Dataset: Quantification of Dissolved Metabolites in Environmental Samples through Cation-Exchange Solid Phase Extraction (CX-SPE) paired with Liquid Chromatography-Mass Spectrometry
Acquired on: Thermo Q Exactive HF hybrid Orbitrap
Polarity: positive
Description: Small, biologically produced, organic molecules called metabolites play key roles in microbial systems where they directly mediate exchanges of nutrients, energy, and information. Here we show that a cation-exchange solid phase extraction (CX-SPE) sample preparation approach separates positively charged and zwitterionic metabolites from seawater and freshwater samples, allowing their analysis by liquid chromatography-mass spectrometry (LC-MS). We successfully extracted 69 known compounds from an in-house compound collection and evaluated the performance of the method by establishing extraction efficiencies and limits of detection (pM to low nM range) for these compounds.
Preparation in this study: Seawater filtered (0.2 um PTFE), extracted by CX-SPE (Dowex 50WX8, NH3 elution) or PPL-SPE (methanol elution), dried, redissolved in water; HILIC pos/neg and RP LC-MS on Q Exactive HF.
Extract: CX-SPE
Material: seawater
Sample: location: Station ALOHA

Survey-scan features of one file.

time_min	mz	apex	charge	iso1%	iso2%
9.34	174.113	1.9e4	-	-	-
9.34	93.034	1.9e4	-	-	-
9.34	411.947	1.8e4	-	-	-
9.35	327.159	7.3e4	-	-	-
9.35	152.071	5.5e4	-	-	-
9.35	373.095	5.0e4	-	-	-
9.35	308.010	2.7e4	-	-	-
9.35	198.149	2.3e4	-	-	-
9.35	118.111	2.3e4	-	-	-
9.35	407.050	2.2e4	-	-	-
9.35	485.517	2.0e4	-	-	-
9.35	120.081	1.7e4	-	-	-
9.35	128.071	1.7e4	-	-	-
9.35	215.088	1.6e4	-	-	-
9.37	191.054	1.3e5	-	-	-
9.37	158.118	3.7e4	-	-	-
9.37	333.196	3.4e4	-	-	-
9.37	188.035	2.8e4	-	-	-
9.37	192.134	2.7e4	-	-	-
9.37	201.087	2.4e4	-	-	-
9.37	402.142	2.4e4	-	-	-
9.37	98.985	2.2e4	-	-	-
9.37	264.145	2.2e4	-	-	-
9.37	217.107	1.9e4	-	-	-
9.37	91.042	1.8e4	-	-	-
9.39	135.044	3.2e4	-	-	-
9.39	380.160	3.0e4	-	-	-
9.39	170.118	2.6e4	-	-	-
9.39	222.113	2.3e4	-	-	-
9.39	113.060	2.0e4	-	-	-
9.39	540.231	2.0e4	-	-	-
9.40	368.042	6.6e4	-	-	-
9.40	369.102	3.6e4	-	-	-
9.40	426.001	3.4e4	-	-	-
9.40	317.171	3.0e4	-	-	-
9.40	532.721	2.6e4	-	-	-
9.40	146.081	2.5e4	-	-	-
9.40	124.112	2.2e4	-	-	-
9.40	238.108	2.2e4	-	-	-
9.40	217.089	2.0e4	-	-	-
9.40	150.113	2.0e4	-	-	-
9.42	202.108	8.0e4	-	-	-
9.42	288.156	3.5e4	-	-	-
9.42	98.061	1.8e4	-	-	-
9.43	156.954	3.4e4	-	-	-
9.43	269.035	2.0e4	-	-	-
9.45	579.130	6.2e4	-	-	-
9.45	229.097	3.8e4	-	-	-
9.45	512.148	2.8e4	-	-	-
9.45	156.102	2.0e4	-	-	-
9.45	401.248	1.9e4	-	-	-
9.45	416.215	1.9e4	-	-	-
9.46	464.993	2.2e4	-	-	-
9.46	224.100	2.1e4	-	-	-
9.48	714.212	1.7e4	-	-	-
9.49	227.296	1.9e4	-	-	-
9.49	272.152	1.7e4	-	-	-
9.51	68.050	1.8e4	-	-	-
9.53	105.074	4.3e4	-	-	-
9.53	143.068	3.0e4	-	-	-
9.54	106.053	5.0e4	-	-	-
9.54	340.619	2.9e4	-	-	-
9.56	237.076	2.5e4	-	-	-
9.56	189.020	2.2e4	-	-	-
9.56	200.103	1.9e4	-	-	-
9.57	474.646	3.8e4	-	-	-
9.57	361.603	2.5e4	-	-	-
9.57	112.062	2.3e4	-	-	-
9.57	96.058	2.1e4	-	-	-
9.57	216.067	2.0e4	-	-	-
9.57	302.306	1.9e4	-	-	-
9.57	350.612	1.9e4	-	-	-
9.57	149.060	1.9e4	-	-	-
9.57	265.118	1.9e4	-	-	-
9.57	335.158	1.8e4	-	-	-
9.57	140.034	1.8e4	-	-	-
9.57	129.139	1.7e4	-	-	-
9.59	275.104	2.9e4	-	-	-
9.59	448.164	2.6e4	-	-	-
9.59	456.156	2.2e4	-	-	-
9.59	219.047	1.8e4	-	-	-
9.60	294.155	3.0e4	-	-	-
9.60	179.065	2.5e4	-	-	-
9.60	145.986	2.2e4	-	-	-
9.60	400.888	1.9e4	-	-	-
9.60	394.234	1.9e4	-	-	-
9.60	61.042	1.7e4	-	-	-
9.60	397.398	1.6e4	-	-	-
9.62	93.034	2.1e4	-	-	-
9.62	122.060	1.9e4	-	-	-
9.64	252.025	2.1e4	-	-	-
9.67	252.049	8.0e4	-	-	-
9.67	251.055	6.9e4	-	-	-
9.67	462.143	2.6e4	-	-	-
9.67	79.042	2.1e4	-	-	-
9.67	430.023	1.9e4	-	-	-
9.67	722.509	1.8e4	-	-	-
9.68	467.147	6.5e4	-	-	-
9.68	469.705	3.2e4	-	-	-
9.68	406.203	3.2e4	-	-	-
9.68	358.162	3.0e4	-	-	-
9.68	218.936	2.4e4	-	-	-
9.71	146.092	1.7e5	-	-	-
9.71	81.045	1.7e5	-	-	-
9.71	207.124	1.7e5	-	-	-
9.71	108.056	1.6e5	-	-	-
9.71	197.140	1.5e5	-	-	-
9.71	153.077	1.5e5	-	-	-
9.71	198.124	1.5e5	-	-	-
9.71	158.093	1.5e5	-	-	-
9.71	234.135	1.4e5	-	-	-
9.71	123.092	1.4e5	-	-	-
9.71	204.125	1.4e5	-	-	-
9.71	157.097	1.4e5	-	-	-
9.71	205.109	1.3e5	-	-	-
9.71	159.113	1.3e5	-	-	-
9.71	191.093	1.3e5	-	-	-
9.71	195.088	1.2e5	-	-	-
9.71	180.113	1.2e5	-	-	-
9.71	232.119	1.2e5	-	-	-
9.71	188.093	1.2e5	-	-	-
9.71	155.082	1.2e5	-	-	-
9.71	185.140	1.2e5	-	-	-
9.71	69.045	1.2e5	-	-	-
9.71	134.071	1.2e5	-	-	-
9.71	164.082	1.2e5	-	-	-
9.71	168.069	1.1e5	-	-	-
9.71	189.114	1.1e5	-	-	-
9.71	199.119	1.1e5	-	-	-
9.71	176.093	1.1e5	-	-	-
9.71	169.097	1.1e5	-	-	-
9.71	160.108	1.1e5	-	-	-
9.71	96.045	1.1e5	-	-	-
9.71	162.103	1.1e5	-	-	-
9.71	218.103	1.0e5	-	-	-
9.71	180.124	1.0e5	-	-	-
9.71	239.149	9.9e4	-	-	-
9.71	168.077	9.8e4	-	-	-
9.71	246.135	9.7e4	-	-	-
9.71	123.056	9.5e4	-	-	-
9.71	153.102	8.8e4	-	-	-
9.71	252.145	8.7e4	-	-	-
9.71	247.130	8.7e4	-	-	-
9.71	96.056	8.7e4	-	-	-
9.71	243.135	8.5e4	-	-	-
9.71	224.114	8.4e4	-	-	-
9.71	121.076	8.1e4	-	-	-
9.71	323.057	8.1e4	-	-	-
9.71	203.104	7.6e4	-	-	-
9.71	244.119	7.4e4	-	-	-
9.71	230.140	7.0e4	-	-	-
9.71	180.109	6.9e4	-	-	-
9.71	107.061	6.8e4	-	-	-
9.71	245.114	6.7e4	-	-	-
9.71	227.175	6.5e4	-	-	-
9.71	420.121	6.3e4	-	-	-
9.71	175.108	5.9e4	-	-	-
9.71	173.092	5.7e4	-	-	-
9.71	132.077	5.5e4	-	-	-
9.71	284.161	4.9e4	-	-	-
9.71	176.140	4.9e4	-	-	-
9.71	166.086	4.4e4	-	-	-
9.71	96.081	4.2e4	-	-	-
9.71	167.082	4.1e4	-	-	-
9.71	68.050	3.9e4	-	-	-
9.71	120.056	3.8e4	-	-	-
9.73	216.124	1.1e5	-	-	-
9.73	273.147	6.5e4	-	-	-
9.73	135.067	6.2e4	-	-	-
9.73	174.087	4.2e4	-	-	-
9.73	215.103	4.0e4	-	-	-
9.73	187.144	3.1e4	-	-	-
9.73	133.105	2.8e4	-	-	-
9.75	158.154	5.0e4	-	-	-
9.75	86.097	3.5e4	-	-	-
9.76	165.066	6.7e4	-	-	-
9.76	375.081	2.4e4	-	-	-
9.79	429.198	3.9e4	-	-	-
9.79	384.221	2.7e4	-	-	-
9.79	173.071	2.5e4	-	-	-
9.79	251.991	2.3e4	-	-	-
9.81	216.096	2.3e4	-	-	-
9.81	79.042	2.1e4	-	-	-
9.82	127.098	1.7e5	-	-	-
9.82	155.129	1.6e5	-	-	-
9.82	177.114	1.6e5	-	-	-
9.82	199.127	1.6e5	-	-	-
9.82	157.109	1.6e5	-	-	-
9.82	175.098	1.5e5	-	-	-
9.82	184.108	1.3e5	-	-	-
9.82	158.129	1.3e5	-	-	-
9.82	167.129	1.3e5	-	-	-
9.82	202.109	1.3e5	-	-	-
9.82	154.134	1.3e5	-	-	-
9.82	165.077	1.2e5	-	-	-
9.82	138.055	1.2e5	-	-	-
9.82	206.104	1.1e5	-	-	-
9.82	172.108	1.1e5	-	-	-
9.82	171.124	1.1e5	-	-	-
9.82	196.119	1.1e5	-	-	-
9.82	197.104	1.0e5	-	-	-
9.82	170.129	1.0e5	-	-	-
9.82	197.140	9.9e4	-	-	-
9.82	182.129	9.7e4	-	-	-
9.82	204.125	9.4e4	-	-	-
9.82	108.056	9.3e4	-	-	-
9.82	409.104	9.1e4	-	-	-
9.82	180.113	8.9e4	-	-	-
9.82	222.135	8.5e4	-	-	-
9.82	153.102	8.3e4	-	-	-
9.82	180.124	8.1e4	-	-	-
9.82	155.118	8.1e4	-	-	-
9.82	205.109	7.9e4	-	-	-
9.82	226.122	6.8e4	-	-	-
9.82	196.108	6.4e4	-	-	-
9.82	182.092	6.2e4	-	-	-
9.82	264.145	3.3e4	-	-	-
9.82	110.080	3.3e4	-	-	-
9.82	227.296	2.7e4	-	-	-
9.84	469.705	3.4e4	-	-	-
9.84	445.383	3.2e4	-	-	-
9.84	224.092	2.5e4	-	-	-
9.84	180.102	2.3e4	-	-	-
9.84	209.154	2.3e4	-	-	-
9.87	370.963	2.7e4	-	-	-
9.87	428.276	2.5e4	-	-	-
9.87	202.180	2.0e4	-	-	-
9.90	171.076	2.2e4	-	-	-
9.90	315.157	1.9e4	-	-	-
9.92	154.050	5.0e4	-	-	-
9.92	412.390	4.0e4	-	-	-
9.92	111.017	3.2e4	-	-	-
9.92	425.179	2.9e4	-	-	-
9.92	336.326	2.8e4	-	-	-
9.92	230.248	2.6e4	-	-	-
9.92	133.064	2.6e4	-	-	-
9.92	532.721	2.6e4	-	-	-
9.92	292.014	2.3e4	-	-	-
9.93	256.059	7.0e4	-	-	-
9.93	268.118	2.8e4	-	-	-
9.93	312.276	2.6e4	-	-	-
9.93	277.199	2.2e4	-	-	-
9.93	186.222	2.0e4	-	-	-
9.96	246.243	3.1e4	-	-	-
9.96	296.053	2.8e4	-	-	-
9.96	371.092	2.1e4	-	-	-
9.96	178.986	1.7e4	-	-	-
9.98	198.149	2.1e4	-	-	-
9.98	275.104	2.1e4	-	-	-
9.99	166.975	7.5e4	-	-	-
9.99	317.171	2.3e4	-	-	-
9.99	112.062	2.2e4	-	-	-
9.99	122.060	2.2e4	-	-	-
9.99	399.347	2.1e4	-	-	-
9.99	169.072	1.9e4	-	-	-
9.99	266.173	1.7e4	-	-	-
10.01	429.016	1.5e5	1	13	-
10.01	474.646	2.6e4	-	-	-
10.01	226.108	2.5e4	-	-	-
10.01	349.994	2.5e4	-	-	-
10.01	182.081	2.1e4	-	-	-
10.01	84.081	1.9e4	-	-	-
10.01	224.100	1.9e4	-	-	-
10.01	96.058	1.7e4	-	-	-
10.03	466.991	2.3e4	-	-	-
10.03	63.027	2.2e4	-	-	-
10.03	298.177	1.8e4	-	-	-
10.03	394.234	1.7e4	-	-	-
10.03	587.248	1.7e4	-	-	-
10.04	539.227	6.8e4	-	-	-
10.04	136.047	5.2e4	-	-	-
10.04	121.029	2.2e4	-	-	-
10.04	456.156	2.2e4	-	-	-
10.04	219.047	1.8e4	-	-	-
10.06	107.050	7.2e4	-	-	-
10.06	231.043	5.7e4	-	-	-
10.06	286.249	3.6e4	-	-	-
10.06	384.221	2.6e4	-	-	-
10.06	157.170	2.0e4	-	-	-
10.06	181.097	2.0e4	-	-	-
10.06	156.991	1.7e4	-	-	-
10.07	88.022	2.0e4	-	-	-
10.07	164.107	1.7e4	-	-	-
10.09	146.118	8.3e4	-	-	-
10.09	133.062	3.1e4	-	-	-
10.10	128.057	5.8e4	-	-	-
10.10	466.122	3.3e4	-	-	-
10.10	162.076	2.8e4	-	-	-
10.10	571.666	2.5e4	-	-	-
10.10	429.699	1.8e4	-	-	-
10.12	213.094	1.3e5	-	-	-
10.12	698.167	3.8e4	-	-	-
10.12	275.277	1.8e4	-	-	-
10.12	722.509	1.7e4	-	-	-
10.14	348.134	6.5e4	-	-	-
10.14	158.081	2.4e4	-	-	-
10.14	302.305	2.1e4	-	-	-
10.15	275.991	1.2e5	-	-	-
10.15	487.079	7.6e4	1	24	-
10.15	126.078	2.3e4	-	-	-
10.15	540.231	2.2e4	-	-	-
10.15	148.112	1.7e4	-	-	-
10.17	102.055	5.0e4	-	-	-
10.17	465.098	2.9e4	-	-	-
10.17	186.022	2.4e4	-	-	-
10.17	130.061	2.2e4	-	-	-
10.17	122.060	2.0e4	-	-	-
10.18	164.029	2.4e4	-	-	-
10.18	97.065	1.7e4	-	-	-
10.20	236.149	4.8e4	-	-	-
10.20	232.062	4.2e4	-	-	-
10.20	106.053	4.2e4	-	-	-
10.20	193.134	2.8e4	-	-	-
10.20	464.993	2.7e4	-	-	-
10.20	237.076	2.5e4	-	-	-
10.20	355.935	2.3e4	-	-	-
10.20	385.197	2.0e4	-	-	-
10.20	79.042	1.8e4	-	-	-
10.21	411.989	1.4e5	-	-	-
10.21	238.108	2.6e4	-	-	-
10.21	257.165	2.1e4	-	-	-
10.21	158.093	2.0e4	-	-	-
10.21	317.171	1.9e4	-	-	-
10.21	153.102	1.8e4	-	-	-
10.23	105.045	8.3e4	-	-	-
10.23	413.988	7.1e4	-	-	-
10.23	353.936	4.7e4	-	-	-
10.23	421.200	2.8e4	-	-	-
10.23	128.071	2.2e4	-	-	-
10.23	294.155	2.1e4	-	-	-
10.23	362.023	2.1e4	-	-	-
10.23	448.692	2.1e4	-	-	-
10.23	150.112	1.8e4	-	-	-
10.25	405.200	1.3e5	-	-	-
10.25	431.014	6.4e4	-	-	-
10.25	115.095	1.8e4	-	-	-
10.26	207.124	2.0e4	-	-	-
10.28	224.092	2.1e4	-	-	-
10.28	158.118	1.8e4	-	-	-
10.28	201.087	1.7e4	-	-	-
10.30	100.040	1.9e4	-	-	-
10.30	266.173	1.7e4	-	-	-
10.31	257.037	6.5e4	-	-	-
10.31	239.026	5.5e4	-	-	-
10.31	385.099	4.7e4	-	-	-
10.31	458.025	3.3e4	-	-	-
10.31	266.102	2.6e4	-	-	-
10.31	576.193	2.5e4	-	-	-
10.31	108.081	2.1e4	-	-	-
10.31	180.102	1.9e4	-	-	-
10.31	574.205	1.8e4	-	-	-
10.31	227.294	1.7e4	-	-	-
10.33	129.041	3.0e4	-	-	-
10.34	152.029	6.8e4	-	-	-
10.34	224.100	2.2e4	-	-	-
10.34	135.067	1.7e4	-	-	-
10.34	340.619	1.7e4	-	-	-
10.36	174.011	8.6e4	-	-	-
10.36	106.053	4.4e4	-	-	-
10.36	132.043	3.4e4	-	-	-
10.36	223.960	2.8e4	-	-	-
10.36	206.103	2.6e4	-	-	-
10.36	415.212	2.5e4	-	-	-
10.36	194.104	2.3e4	-	-	-
10.36	243.134	2.3e4	-	-	-
10.36	211.071	1.9e4	-	-	-
10.36	217.119	1.9e4	-	-	-
10.36	85.040	1.8e4	-	-	-
10.36	371.092	1.7e4	-	-	-
10.37	105.045	7.8e4	-	-	-
10.37	210.076	3.6e4	-	-	-
10.37	175.108	2.1e4	-	-	-
10.37	171.074	1.8e4	-	-	-
10.37	135.102	1.8e4	-	-	-
10.39	353.042	8.3e4	-	-	-
10.39	396.395	7.2e4	1	24	-
10.39	141.955	5.3e4	-	-	-
10.39	134.081	4.8e4	-	-	-
10.39	412.390	3.5e4	-	-	-
10.39	288.290	2.7e4	-	-	-
10.39	140.057	2.6e4	-	-	-
10.39	124.040	2.5e4	-	-	-
10.39	343.296	2.4e4	-	-	-
10.39	209.154	2.1e4	-	-	-
10.39	432.238	2.0e4	-	-	-
10.39	210.113	1.9e4	-	-	-
10.39	220.119	1.7e4	-	-	-
10.41	90.056	9.3e4	-	-	-
10.41	456.027	6.2e4	-	-	-
10.41	564.131	2.9e4	-	-	-
10.41	561.209	2.3e4	-	-	-
10.41	163.937	2.0e4	-	-	-
10.42	587.249	2.2e4	-	-	-
10.44	161.092	6.8e4	-	-	-
10.44	218.103	1.8e4	-	-	-
10.46	203.103	6.0e4	-	-	-
10.46	193.053	5.3e4	-	-	-
10.46	106.053	4.3e4	-	-	-
10.46	91.095	3.1e4	-	-	-
10.46	223.038	2.2e4	-	-	-
